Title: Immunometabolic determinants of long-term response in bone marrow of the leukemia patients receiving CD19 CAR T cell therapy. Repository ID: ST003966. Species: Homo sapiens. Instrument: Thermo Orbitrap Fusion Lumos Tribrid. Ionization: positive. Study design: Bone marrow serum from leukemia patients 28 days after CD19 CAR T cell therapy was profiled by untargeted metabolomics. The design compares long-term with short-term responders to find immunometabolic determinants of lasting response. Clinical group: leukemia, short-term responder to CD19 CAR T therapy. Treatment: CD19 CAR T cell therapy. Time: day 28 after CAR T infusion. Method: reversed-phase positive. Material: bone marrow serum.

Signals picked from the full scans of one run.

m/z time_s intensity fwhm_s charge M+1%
463.1305 641 1.5e6 3 1 47
341.2663 641 1.4e6 3 - -
380.3369 641 1.4e6 3 - -
297.0827 641 1.4e6 3 - -
445.1201 641 1.1e6 2 - -
299.0620 641 9.3e5 2 - -
363.3105 641 8.4e5 3 - -
738.1886 641 8.4e5 4 - -
248.0589 641 8.0e5 2 - -
480.1572 641 7.0e5 2 - -
291.8900 641 6.4e5 20 - -
261.1309 641 6.2e5 18 - -
122.0964 642 2.9e6 6 1 11
449.3629 642 9.9e5 3 - -
267.1591 642 6.6e5 22 - -
336.1496 642 4.1e6 3 - -
337.1473 642 2.5e6 3 - -
526.1050 642 1.6e6 3 1 36
467.3731 642 1.5e6 4 - -
525.1067 642 8.4e5 6 - -
228.2323 643 9.5e5 4 - -
123.0804 644 4.0e6 4 - -
122.0964 644 3.2e6 4 - -
748.5173 645 7.4e5 6 - -
736.5086 646 8.4e5 6 - -
493.3886 646 6.7e5 21 - -
352.3210 646 1.2e6 4 - -
614.4839 647 3.1e6 5 1 46
206.6047 647 3.1e6 3 - -
658.5102 647 2.0e6 6 1 42
411.2031 647 1.1e6 4 - -
560.1330 647 9.5e5 2 - -
576.3349 647 6.5e5 6 - -
697.4793 647 5.8e5 4 - -
206.1056 647 3.1e6 3 - -
263.2370 647 2.4e6 3 1 25
190.9988 647 1.6e6 4 - -
571.4609 647 1.5e6 5 - -
226.6191 647 1.5e6 3 - -
412.2026 647 1.2e6 3 - -
383.2436 647 1.0e6 3 - -
468.2876 647 9.0e5 2 - -
709.5141 647 6.7e5 8 - -
726.5038 647 6.0e5 8 - -
519.4037 648 8.0e5 3 - -
386.1654 648 2.7e6 3 - -
385.1671 648 2.1e6 2 - -
526.4311 649 4.8e6 5 1 32
570.4574 649 4.7e6 5 - -
123.0804 649 4.4e6 5 - -
763.5227 649 8.0e5 3 - -
456.4045 649 7.9e5 3 - -
777.5342 649 7.5e5 3 - -
482.4050 650 4.7e6 6 1 26
178.2895 650 2.5e6 3 - -
100.0141 650 1.5e6 8 - -
659.2873 650 1.2e6 2 - -
302.1407 650 8.5e5 8 - -
433.3307 650 5.9e5 6 - -
551.1704 650 5.9e5 2 - -
438.3790 650 3.3e6 6 - -
367.1889 651 2.6e6 3 - -
517.1156 651 1.1e6 3 - -
436.2540 651 8.5e5 20 - -
239.1490 651 5.8e5 26 - -
122.0964 651 3.4e6 7 - -
746.5635 651 8.9e5 4 - -
332.1704 651 7.9e5 11 - -
123.0804 652 4.4e6 3 - -
439.3818 652 9.9e5 6 - -
702.5354 652 9.8e5 3 - -
377.3261 652 8.8e5 7 - -
443.3345 652 8.1e5 7 - -
427.3031 652 3.1e6 3 1 28
387.3105 652 1.5e6 3 - -
379.3208 652 8.4e5 10 - -
466.4101 652 7.3e5 5 - -
399.3082 652 6.4e5 5 - -
394.3528 653 2.4e6 6 1 23
350.3265 653 1.5e6 12 - -
355.2828 653 6.5e5 14 - -
355.0700 653 6.4e5 6 - -
422.3842 653 1.0e6 7 - -
378.3578 653 9.6e5 7 - -
766.5342 653 7.4e5 5 - -
565.5665 654 2.1e6 20 1 42
502.1054 654 1.3e6 4 1 29
333.3000 654 7.8e5 13 - -
211.1329 654 6.2e5 14 - -
239.1279 654 6.1e5 20 - -
779.5397 654 6.0e5 5 - -
896.4626 655 1.8e6 3 - -
183.1017 655 7.9e5 13 - -
550.3866 655 7.5e5 25 - -
141.9936 655 3.2e6 68 - -
360.2382 655 1.8e6 15 - -
100.9670 655 1.7e6 66 - -
354.1735 655 1.5e6 3 - -
501.1068 655 1.1e6 4 - -
478.3010 655 8.7e5 15 - -
353.1767 655 7.3e5 2 - -
421.2613 655 6.4e5 5 - -
347.2256 655 5.9e5 10 - -
361.1671 656 5.0e6 3 - -
362.1654 656 4.1e6 3 - -
352.1780 656 3.4e6 3 - -
363.1630 656 1.7e6 3 - -
679.4479 656 1.5e6 7 - -
748.5157 656 7.7e5 6 - -
311.1508 656 7.7e5 3 - -
355.1745 656 7.1e5 5 - -
400.2331 656 7.0e5 18 - -
476.3219 656 6.4e5 5 - -
279.2319 656 6.2e5 9 - -
518.2963 656 5.7e5 5 - -
426.3945 657 2.6e6 3 - -
381.3364 657 2.6e6 3 1 24
363.3260 657 1.3e6 3 - -
778.5359 657 1.1e6 32 - -
177.0911 657 6.0e5 8 - -
482.3241 657 5.8e5 4 - -
413.3263 658 1.9e6 3 - -
724.5052 658 1.3e6 8 1 67
449.3629 658 7.3e5 4 - -
502.3011 658 7.2e5 16 - -
339.2894 658 6.7e5 5 - -
453.3187 659 5.1e6 3 1 24
267.1591 659 7.9e5 15 - -
123.1168 659 7.4e5 76 - -
532.3114 659 7.0e5 20 - -
414.2490 659 5.8e5 6 - -
269.2264 659 4.4e6 3 - -
420.2594 659 1.7e6 26 - -
624.5925 659 1.1e6 4 - -
488.2853 659 7.9e5 12 - -
574.3947 659 7.7e5 3 - -
165.0910 659 7.3e5 21 - -
446.3112 659 6.6e5 24 - -
704.4896 659 6.4e5 3 - -
193.1223 659 6.3e5 45 - -
359.2442 660 4.8e6 2 - -
313.2741 660 3.0e6 2 - -
190.0010 660 2.8e6 3 - -
100.0139 660 2.3e6 62 - -
244.1377 660 1.9e6 2 - -
215.1178 660 1.8e6 3 - -
224.1234 660 1.3e6 3 - -
153.0910 660 7.8e5 27 - -
257.2475 660 7.4e5 2 - -
733.5092 660 6.9e5 10 - -
446.2383 660 6.0e5 7 - -
159.1168 660 6.0e5 20 - -
141.9889 660 6.9e5 78 - -
132.5312 660 6.3e5 13 - -
534.3272 661 8.5e5 6 - -
463.3397 661 7.7e5 5 - -
325.1261 661 7.5e5 8 - -
451.3032 661 2.2e6 2 - -
528.1206 661 1.0e6 5 - -
559.3970 661 1.0e6 7 - -
334.2225 661 9.3e5 17 - -
474.2696 661 9.1e5 19 - -
392.2646 661 7.2e5 18 - -
378.2488 661 7.0e5 11 - -
365.1572 661 6.9e5 16 - -
362.2537 661 6.7e5 11 - -
488.3218 661 6.4e5 11 - -
351.1414 661 6.2e5 8 - -
518.2973 661 6.0e5 5 - -
121.0648 661 5.8e5 19 - -
339.1626 662 5.1e6 3 1 25
338.1656 662 3.3e6 4 - -
770.3676 662 2.7e6 2 1 67
721.3293 662 2.7e6 3 1 50
587.5487 662 2.5e6 6 1 45
397.1834 662 1.8e6 6 - -
379.1917 662 1.7e6 4 - -
131.5335 662 1.5e6 75 - -
731.4998 662 1.4e6 6 1 66
339.1415 662 1.2e6 7 - -
518.3209 662 1.2e6 6 - -
527.1225 662 1.1e6 2 - -
441.2097 662 1.1e6 7 - -
489.3553 662 8.8e5 8 - -
439.1937 662 8.6e5 13 - -
434.2386 662 8.5e5 11 - -
438.0905 662 8.5e5 3 - -
453.2464 662 8.0e5 15 - -
481.2407 662 8.0e5 6 - -
467.2615 662 7.9e5 14 - -
511.2517 662 7.7e5 9 - -
566.5700 662 7.7e5 2 - -
506.2956 662 7.4e5 24 - -
533.3817 662 7.3e5 11 - -
402.2852 662 6.5e5 23 - -
353.1571 662 2.7e6 7 - -
411.1993 662 1.8e6 10 - -
367.1727 662 1.7e6 7 - -
162.9674 662 1.5e6 66 - -
477.3554 662 1.3e6 4 - -
425.2149 662 1.3e6 10 - -
509.3812 662 1.3e6 2 - -
517.3870 662 1.2e6 8 - -
446.2749 662 1.2e6 18 - -
383.1679 662 1.1e6 9 - -
311.1472 662 1.1e6 6 - -
409.1836 662 9.9e5 15 - -
365.1935 662 9.9e5 8 - -
423.2358 662 9.4e5 8 - -
355.1732 662 8.8e5 9 - -
831.5714 662 8.4e5 19 - -
316.1755 662 8.3e5 21 - -
288.1808 662 8.2e5 12 - -
467.2252 662 8.1e5 13 - -
399.1996 662 8.0e5 8 - -
441.2465 662 7.9e5 5 - -
311.1103 662 7.6e5 5 - -
393.1887 662 7.4e5 10 - -
481.2780 662 7.4e5 13 - -
430.2438 662 7.4e5 16 - -
279.1205 662 6.7e5 10 - -
479.2255 662 6.4e5 3 - -
408.2596 662 6.1e5 17 - -
427.2308 662 6.1e5 3 - -
253.1432 662 6.0e5 3 - -
407.2040 662 6.0e5 14 - -
421.2200 662 6.0e5 8 - -
385.1839 662 5.9e5 4 - -
416.2282 662 5.9e5 24 - -
411.1628 662 5.9e5 2 - -
439.2304 663 1.5e6 10 - -
112.5194 663 1.2e6 6 - -
483.2566 663 9.9e5 14 - -
395.1677 663 9.0e5 15 - -
381.1521 663 7.5e5 8 - -
253.1046 663 6.1e5 6 - -
319.1948 663 6.0e5 16 - -
522.5970 664 3.0e6 3 - -
431.3520 664 2.6e6 6 1 34
628.4996 664 1.8e6 6 - -
142.9912 664 1.7e6 47 - -
536.1328 664 1.5e6 6 1 49
309.1312 664 1.5e6 10 - -
295.1155 664 1.4e6 13 - -
178.2861 664 1.2e6 3 - -
469.2410 664 1.1e6 15 - -
386.2538 664 8.6e5 24 - -
109.5153 664 8.2e5 5 - -
161.9696 664 7.6e5 33 - -
400.2327 664 7.5e5 4 - -
513.2666 664 7.4e5 6 - -
339.1784 664 7.4e5 9 - -
451.2306 664 7.3e5 8 - -
337.1257 664 7.2e5 6 - -
444.2592 664 6.4e5 30 - -
293.1364 664 6.2e5 6 - -
367.2099 664 5.9e5 3 - -
584.4731 664 2.3e6 6 1 29
178.2900 664 2.3e6 3 - -
461.3604 664 1.1e6 11 - -
437.2147 664 1.0e6 11 - -
535.2510 664 8.2e5 5 - -
495.2566 664 8.1e5 14 - -
472.2903 664 6.5e5 9 - -
372.7513 665 2.0e6 3 - -
514.2407 665 1.8e6 4 - -
577.1593 665 1.5e6 11 1 57
453.3342 665 1.1e6 4 - -
109.1012 665 8.5e5 54 - -
537.4147 665 7.9e5 4 - -
497.2358 665 7.1e5 14 - -
540.4469 665 2.6e6 6 1 39
255.6455 665 2.4e6 4 2 48
191.9963 665 2.1e6 4 - -
455.7875 665 1.9e6 3 - -
373.2520 665 1.6e6 2 - -
544.8810 665 1.4e6 3 2 72
408.7157 665 1.4e6 3 - -
158.9725 665 1.2e6 3 - -
441.7717 665 1.2e6 3 - -
552.8420 665 1.2e6 2 2 106
832.5813 665 9.8e5 51 - -
597.3868 665 9.5e5 3 2 84
554.3405 665 9.1e5 2 - -
535.1336 665 8.1e5 6 - -
465.2085 665 7.8e5 6 - -
523.2901 665 7.6e5 6 - -
142.9836 665 7.4e5 67 - -
501.3946 665 6.9e5 5 - -
676.5462 665 5.9e5 4 - -
718.4790 666 5.2e6 3 1 43
190.0009 666 4.7e6 4 - -
331.2843 666 4.6e6 3 - -
429.2285 666 4.4e6 3 1 22
239.2371 666 4.3e6 4 1 25
358.2442 666 4.0e6 2 2 29
174.9569 666 3.9e6 3 - -
380.2568 666 3.8e6 3 2 45
683.5430 666 3.6e6 3 1 38
456.2870 666 3.0e6 4 2 66
177.9518 666 2.9e6 3 - -
479.2513 666 2.7e6 3 - -
689.5210 666 2.6e6 2 - -
442.2712 666 2.6e6 3 2 64
504.2650 666 2.3e6 3 1 38
379.7574 666 2.2e6 3 - -
285.9089 666 1.9e6 6 - -
176.9529 666 1.7e6 2 - -
428.2306 666 1.5e6 4 - -
574.3934 666 1.5e6 4 2 57
523.3831 666 1.4e6 2 - -
596.3486 666 1.4e6 3 - -
216.9812 666 1.4e6 3 - -
717.4813 666 1.3e6 2 - -
214.6188 666 1.3e6 3 - -
244.1375 666 1.2e6 4 - -
257.2476 666 1.2e6 4 - -
237.1287 666 1.2e6 3 - -
215.1178 666 1.1e6 4 - -
595.3496 666 1.1e6 3 - -
425.1780 666 1.0e6 11 - -
408.2166 666 1.0e6 3 - -
752.5586 666 9.3e5 40 - -
533.1348 666 9.2e5 4 - -
524.4517 666 8.7e5 3 - -
195.9776 666 8.0e5 2 - -
544.3823 666 7.2e5 3 - -
813.6843 666 6.6e5 2 - -
568.4782 666 6.0e5 2 - -
433.2095 666 6.0e5 2 - -
457.3500 666 1.3e6 3 - -
409.2187 666 1.3e6 7 - -
503.2663 666 1.3e6 6 - -
787.6037 666 1.1e6 68 - -
762.5246 666 1.1e6 3 2 79
256.6434 666 1.1e6 3 - -
436.3996 666 9.8e5 6 - -
545.2908 666 8.2e5 4 - -
501.3759 666 7.6e5 3 - -
282.2792 667 4.4e6 3 1 16
452.3946 667 2.6e6 6 1 30
413.3242 667 9.2e5 6 - -
805.5554 667 7.8e5 32 - -
498.3791 667 7.2e5 2 - -
142.9867 667 7.0e5 16 - -
100.9567 667 6.5e5 6 - -
539.2827 667 6.2e5 7 - -
116.9619 668 5.1e6 11 - -
496.4206 668 2.4e6 7 - -
535.3971 668 1.8e6 3 - -
143.9809 668 1.8e6 72 - -
523.3244 668 8.9e5 5 - -
334.9120 668 1.5e6 14 - -
112.5195 668 1.3e6 3 - -
372.7515 669 2.8e6 4 - -
408.3685 669 1.8e6 6 - -
716.5515 669 1.8e6 3 - -
372.2518 669 1.1e6 7 - -
394.3528 669 6.9e5 12 - -
456.4049 669 6.7e5 12 - -
145.9855 669 6.0e5 14 - -
101.0116 669 1.0e6 43 - -
484.4361 669 1.0e6 15 - -
439.3789 669 9.0e5 11 - -
363.1817 669 7.9e5 4 - -
239.1489 669 6.2e5 54 - -
582.2070 670 2.4e6 3 - -
672.5258 670 2.2e6 3 1 50
480.4257 670 1.0e6 6 - -
813.6858 670 7.7e5 9 - -
305.2689 670 5.8e5 10 - -
628.4994 670 2.7e6 3 1 38
413.2189 670 2.4e6 3 - -
223.0638 670 1.9e6 3 - -
248.1400 670 1.8e6 2 - -
248.0589 670 1.6e6 4 - -
550.8981 670 1.6e6 2 2 81
537.1497 670 1.2e6 3 - -
423.2358 670 6.2e5 6 - -
265.2526 671 4.8e6 4 - -
227.6270 671 4.6e6 3 - -
414.2181 671 3.5e6 3 - -
228.1261 671 3.4e6 4 - -
338.1574 671 2.3e6 4 - -
562.1480 671 2.1e6 3 1 38
339.2892 671 2.0e6 3 - -
228.6250 671 1.9e6 3 - -
396.1994 671 1.7e6 4 - -
253.1046 671 1.4e6 7 - -
415.2160 671 1.1e6 5 - -
207.6124 671 1.0e6 2 - -
481.2410 671 1.0e6 6 - -
777.5367 671 8.9e5 5 - -
364.3422 671 8.0e5 10 - -
392.3736 671 7.3e5 11 - -
613.4445 671 7.2e5 4 - -
386.2172 671 6.6e5 7 - -
785.5876 671 6.3e5 4 - -
830.5682 672 1.1e6 37 - -
188.9786 672 1.0e6 47 - -
